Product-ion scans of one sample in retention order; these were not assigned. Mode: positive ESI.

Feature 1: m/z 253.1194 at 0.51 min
strong (>30%): 139.050 234.953 174.985 121.039 253.119
medium (5-30%): 209.007 227.016 191.025 211.023 237.003

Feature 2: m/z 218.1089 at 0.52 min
strong (>30%): 215.022 105.035 197.015 218.113 179.003 191.023 129.024 155.003 131.003 156.138

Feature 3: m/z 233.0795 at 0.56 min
strong (>30%): 215.026 216.943 198.928 105.034 207.018 189.008 179.003 179.024 161.013 86.097

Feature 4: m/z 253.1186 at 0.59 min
strong (>30%): 234.953 139.051
medium (5-30%): 253.119 174.986 121.039 97.066 216.938 105.035 205.039 171.034

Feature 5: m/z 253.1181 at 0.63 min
strong (>30%): 234.953
medium (5-30%): 139.050 216.943 205.041 174.985 253.118 187.032 115.007 198.933 163.029

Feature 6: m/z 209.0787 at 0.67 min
strong (>30%): 162.056 144.046
medium (5-30%): 105.034 149.059 174.986 163.058 148.040 156.976 116.051 95.049

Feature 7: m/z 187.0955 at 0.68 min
strong (>30%): 157.018 139.008 159.034 141.023 175.029 177.045 185.013
medium (5-30%): 174.986 84.960 120.995

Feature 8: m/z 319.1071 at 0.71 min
strong (>30%): 203.024 221.035 185.013 255.083
medium (5-30%): 229.102 159.034 141.023 319.110 177.044 167.002

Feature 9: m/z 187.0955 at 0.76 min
strong (>30%): 157.017 139.007 159.034 141.023 175.029 177.043 185.013
medium (5-30%): 167.002 174.987 120.997

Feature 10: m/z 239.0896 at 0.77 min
strong (>30%): 203.023 221.035 185.013 159.034
medium (5-30%): 141.022 177.042 139.007 157.018 111.043 167.002

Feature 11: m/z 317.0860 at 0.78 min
strong (>30%): 149.060 203.024 255.081 105.034 221.034 229.103
medium (5-30%): 185.013 169.047 205.055 237.071

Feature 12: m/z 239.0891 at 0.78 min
strong (>30%): 203.024 221.034 185.013 159.034 177.045
medium (5-30%): 141.023 157.018 167.002 101.060 175.029

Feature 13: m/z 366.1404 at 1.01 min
strong (>30%): 183.099 217.076 207.064 181.084 245.070 366.137 263.080
medium (5-30%): 199.064 235.087 209.078

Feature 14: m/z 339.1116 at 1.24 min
strong (>30%): 337.106
medium (5-30%): 183.100 258.964 181.082 105.034 139.039 247.048 308.908 163.076 167.035

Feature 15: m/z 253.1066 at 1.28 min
strong (>30%): 234.952
medium (5-30%): 216.943 203.060 229.039 139.039 198.931 236.949 185.051 235.952 247.051

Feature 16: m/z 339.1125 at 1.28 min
strong (>30%): 337.106
medium (5-30%): 258.963 183.100 163.076 139.041 105.033 247.050 308.910
weak (<5%): 339.112 174.983

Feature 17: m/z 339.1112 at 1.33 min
strong (>30%): 337.106
medium (5-30%): 258.966 105.033 181.085 339.110 163.076 276.979 123.045 198.996
weak (<5%): 139.038

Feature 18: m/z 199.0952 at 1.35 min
strong (>30%): 174.985 176.980 156.973 138.965
medium (5-30%): 194.992 158.971 106.993 197.013 125.004 192.990

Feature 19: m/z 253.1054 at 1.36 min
strong (>30%): 234.952
medium (5-30%): 216.944 139.040 198.932 235.954 209.011
weak (<5%): 123.046 174.985 247.047 236.947

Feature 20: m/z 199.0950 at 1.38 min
strong (>30%): 174.985 176.981 194.993 156.976
medium (5-30%): 106.992 158.971 120.953 140.960 138.962 125.003

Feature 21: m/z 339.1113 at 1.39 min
strong (>30%): 337.106
medium (5-30%): 105.033 258.962 163.076 183.100 181.082 276.975 339.116
weak (<5%): 179.002 139.036

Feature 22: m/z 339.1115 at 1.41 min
strong (>30%): 337.106
medium (5-30%): 258.965 339.110 303.045 105.035 163.077 139.043 215.021 198.995 276.973

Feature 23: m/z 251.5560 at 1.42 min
strong (>30%): 234.952
medium (5-30%): 139.041 216.940 227.024 245.035 215.024 235.949 123.044 209.014 105.034

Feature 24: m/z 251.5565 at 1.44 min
strong (>30%): 234.952
medium (5-30%): 139.040 227.025 216.940 215.023 245.031 235.951 110.976 198.930 197.013

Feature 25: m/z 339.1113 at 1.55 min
strong (>30%): 337.105
medium (5-30%): 258.965 105.036 139.038 257.070 339.110 303.050 337.201 215.025 198.996

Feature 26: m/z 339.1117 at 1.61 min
strong (>30%): 337.106
medium (5-30%): 258.964 105.035 257.069 308.909 282.029 169.052 305.032
weak (<5%): 163.076 276.975

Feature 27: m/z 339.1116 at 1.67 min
strong (>30%): 337.107
medium (5-30%): 258.963 105.035 282.029 163.076 303.052 181.050 276.976 215.024
weak (<5%): 305.036

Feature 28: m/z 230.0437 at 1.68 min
strong (>30%): 158.096 143.074 168.082
medium (5-30%): 215.023 197.012 105.034 159.100 144.079 157.088 156.082

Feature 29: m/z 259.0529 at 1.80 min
strong (>30%): 234.952 217.038
medium (5-30%): 252.962 199.028 235.050 198.997 215.025 236.950 216.941 248.942

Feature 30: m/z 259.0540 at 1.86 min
strong (>30%): 234.953 217.039 199.029 235.049 252.959
medium (5-30%): 235.955 248.944 216.941 259.051 215.024

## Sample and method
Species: Homo sapiens
Acquired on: impact
Study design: Untargeted LC-MS/MS metabolomics of human urine and stool samples from people with type 1 diabetes and non-diabetic controls, with normal or overweight status. The design supports comparing disease groups and body-weight groups.
Method: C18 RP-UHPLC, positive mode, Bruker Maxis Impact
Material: Urine
Title: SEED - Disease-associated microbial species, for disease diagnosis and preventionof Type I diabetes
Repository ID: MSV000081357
